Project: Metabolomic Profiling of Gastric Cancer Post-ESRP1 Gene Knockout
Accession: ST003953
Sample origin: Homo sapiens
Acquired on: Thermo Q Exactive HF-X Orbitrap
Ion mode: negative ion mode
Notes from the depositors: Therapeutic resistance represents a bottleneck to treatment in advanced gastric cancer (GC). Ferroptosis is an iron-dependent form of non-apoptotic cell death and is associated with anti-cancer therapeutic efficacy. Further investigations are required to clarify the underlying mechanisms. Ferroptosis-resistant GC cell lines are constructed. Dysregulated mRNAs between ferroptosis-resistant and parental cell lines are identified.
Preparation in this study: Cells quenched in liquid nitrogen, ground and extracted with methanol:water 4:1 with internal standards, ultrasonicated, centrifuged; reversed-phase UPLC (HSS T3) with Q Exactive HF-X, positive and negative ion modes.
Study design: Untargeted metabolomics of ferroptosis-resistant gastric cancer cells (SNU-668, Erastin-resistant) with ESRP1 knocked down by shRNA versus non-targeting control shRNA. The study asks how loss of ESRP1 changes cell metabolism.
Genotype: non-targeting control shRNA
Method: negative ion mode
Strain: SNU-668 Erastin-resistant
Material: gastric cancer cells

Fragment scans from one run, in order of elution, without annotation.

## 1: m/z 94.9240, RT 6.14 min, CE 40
66.8913:1.4,
78.9576:6.7,
79.9564:2.0,
94.9240:100.0

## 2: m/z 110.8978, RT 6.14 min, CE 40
52.9492:30.0,
68.9944:100.0,
110.8972:98.5

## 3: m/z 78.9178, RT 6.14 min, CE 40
78.9178:100.0,
78.9384:0.5,
78.9580:2.9

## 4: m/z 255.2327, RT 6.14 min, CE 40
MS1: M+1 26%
138.9202:2.3,
219.8478:4.2,
255.2328:100.0

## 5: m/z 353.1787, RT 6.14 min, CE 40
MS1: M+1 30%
51.0494:1.7,
61.9871:3.6,
103.9826:1.7,
119.9448:2.5,
170.0036:4.8,
183.0116:41.4,
184.0170:5.3,
199.0062:4.4,
211.0056:5.1,
268.7885:1.9,
297.1543:2.3,
303.1028:4.2,
353.1788:100.0

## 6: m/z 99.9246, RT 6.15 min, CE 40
76.6145:1.9,
99.9247:100.0

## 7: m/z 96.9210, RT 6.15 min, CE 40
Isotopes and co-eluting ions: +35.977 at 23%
78.9578:44.8,
96.9211:100.0

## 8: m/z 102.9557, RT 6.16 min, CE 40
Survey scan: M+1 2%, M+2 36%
74.9616:100.0,
80.0859:98.9,
90.9431:74.6

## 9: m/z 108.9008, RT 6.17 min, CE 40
61.0462:21.2,
77.8031:21.4,
84.9582:22.8,
108.9005:100.0

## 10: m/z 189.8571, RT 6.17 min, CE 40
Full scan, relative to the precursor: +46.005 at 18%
61.9872:23.2,
102.9474:3.1,
143.8643:100.0,
144.8641:2.4,
145.8624:14.7,
161.8745:11.2,
189.8575:11.0

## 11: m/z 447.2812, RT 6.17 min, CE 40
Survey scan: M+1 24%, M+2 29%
92.9260:32.3,
94.9238:45.2,
213.0573:42.4,
213.1018:41.0,
251.1999:26.2,
303.0673:55.3,
411.3119:100.0,
447.2816:74.8

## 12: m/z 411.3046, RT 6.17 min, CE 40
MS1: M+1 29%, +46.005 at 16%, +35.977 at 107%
123.9610:1.2,
183.0113:1.6,
290.2261:1.8,
291.2295:1.4,
303.0799:1.4,
328.2640:1.3,
346.2844:1.9,
347.2881:3.4,
349.3022:1.3,
353.1758:3.1,
411.3044:100.0

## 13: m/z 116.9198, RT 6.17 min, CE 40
99.9246:100.0,
100.9250:23.0,
101.9231:5.1

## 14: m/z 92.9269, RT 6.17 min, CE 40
92.9002:0.8,
92.9045:1.5,
92.9269:100.0,
92.9471:1.8

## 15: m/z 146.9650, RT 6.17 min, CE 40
61.9873:100.0

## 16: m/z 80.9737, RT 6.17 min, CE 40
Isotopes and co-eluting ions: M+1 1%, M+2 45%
80.9157:100.0,
80.9374:1.0

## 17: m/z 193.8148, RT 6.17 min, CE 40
158.8459:10.3,
160.8414:100.0,
193.8151:4.5

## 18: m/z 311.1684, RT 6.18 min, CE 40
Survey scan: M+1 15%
61.9871:3.1,
92.9269:1.6,
119.9461:6.0,
121.9434:1.6,
170.0042:2.0,
183.0116:35.0,
184.0158:6.4,
197.0282:6.9,
198.0332:1.9,
199.0079:1.6,
216.9939:2.0,
247.1681:1.6,
311.1704:100.0

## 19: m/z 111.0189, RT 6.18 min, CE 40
68.9946:58.2,
111.0192:100.0

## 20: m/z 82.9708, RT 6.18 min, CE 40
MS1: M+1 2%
56.7522:100.0

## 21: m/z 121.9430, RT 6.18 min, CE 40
61.9872:100.0,
94.0292:2.6,
121.9426:3.8

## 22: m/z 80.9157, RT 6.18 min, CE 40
80.9157:100.0

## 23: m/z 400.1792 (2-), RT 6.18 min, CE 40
59.8922:6.0,
61.9874:16.2,
92.9270:16.1,
170.0022:11.2,
183.0109:100.0,
184.0157:12.7,
194.0828:9.0,
197.0277:21.4,
198.0325:10.7,
203.7336:6.5,
239.0736:14.3,
240.0823:9.2,
253.0894:15.7,
255.0679:8.7,
269.0839:9.4,
283.1014:17.2,
297.1109:14.0,
311.1305:25.0,
325.1459:29.2,
337.1870:10.6,
400.1769:15.1

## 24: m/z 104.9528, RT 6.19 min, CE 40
52.5977:100.0,
58.6868:89.7,
60.9789:94.8,
72.9536:84.2,
74.8592:91.5,
98.5600:83.5

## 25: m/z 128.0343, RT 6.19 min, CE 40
61.9873:55.2,
128.0341:100.0

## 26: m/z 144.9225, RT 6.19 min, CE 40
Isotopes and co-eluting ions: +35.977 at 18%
61.9873:100.0

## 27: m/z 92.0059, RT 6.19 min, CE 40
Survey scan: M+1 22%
50.3177:100.0

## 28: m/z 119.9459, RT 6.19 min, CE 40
61.9872:100.0,
119.9460:2.7

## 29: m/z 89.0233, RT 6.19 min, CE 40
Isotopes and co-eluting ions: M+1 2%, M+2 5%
71.0124:3.3,
76.8883:1.2,
87.0084:2.4,
89.0232:100.0

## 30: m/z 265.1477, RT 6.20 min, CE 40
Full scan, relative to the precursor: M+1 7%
61.9875:2.2,
78.9579:2.7,
80.0586:2.3,
92.9268:37.8,
96.9590:86.6,
98.9547:1.9,
136.8900:3.0,
150.8850:7.0,
208.8449:4.1,
265.1479:100.0

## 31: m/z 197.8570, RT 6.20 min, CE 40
160.8413:28.8,
162.8383:100.0,
164.8353:19.8

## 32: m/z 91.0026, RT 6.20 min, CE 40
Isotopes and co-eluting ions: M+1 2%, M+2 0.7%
86.3684:100.0,
89.3298:87.8

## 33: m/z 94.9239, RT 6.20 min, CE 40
54.9596:1.1,
78.9583:7.9,
82.0371:1.3,
94.9239:100.0

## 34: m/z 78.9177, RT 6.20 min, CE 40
78.9178:100.0,
78.9396:0.9,
78.9581:2.5

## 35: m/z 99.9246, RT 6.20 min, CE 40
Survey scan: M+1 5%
61.0880:1.3,
71.1779:1.4,
80.1520:1.4,
99.9247:100.0

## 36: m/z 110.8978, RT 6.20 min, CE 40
56.0176:30.5,
68.9946:100.0,
110.8976:96.7

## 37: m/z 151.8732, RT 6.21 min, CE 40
80.0647:4.1,
92.9270:47.3,
94.9027:4.8,
94.9240:99.3,
110.9252:4.6,
118.8996:10.9,
151.8730:100.0

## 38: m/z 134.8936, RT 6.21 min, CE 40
61.9871:0.6,
78.9177:0.5,
99.9246:4.3,
134.8937:100.0

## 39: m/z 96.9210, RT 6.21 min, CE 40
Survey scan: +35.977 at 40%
70.0064:6.1,
78.9579:57.2,
96.9210:100.0

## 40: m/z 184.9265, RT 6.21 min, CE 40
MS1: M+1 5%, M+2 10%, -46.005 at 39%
61.9872:100.0,
125.0956:5.8,
139.8710:14.0,
140.8745:2.1,
184.9267:60.0
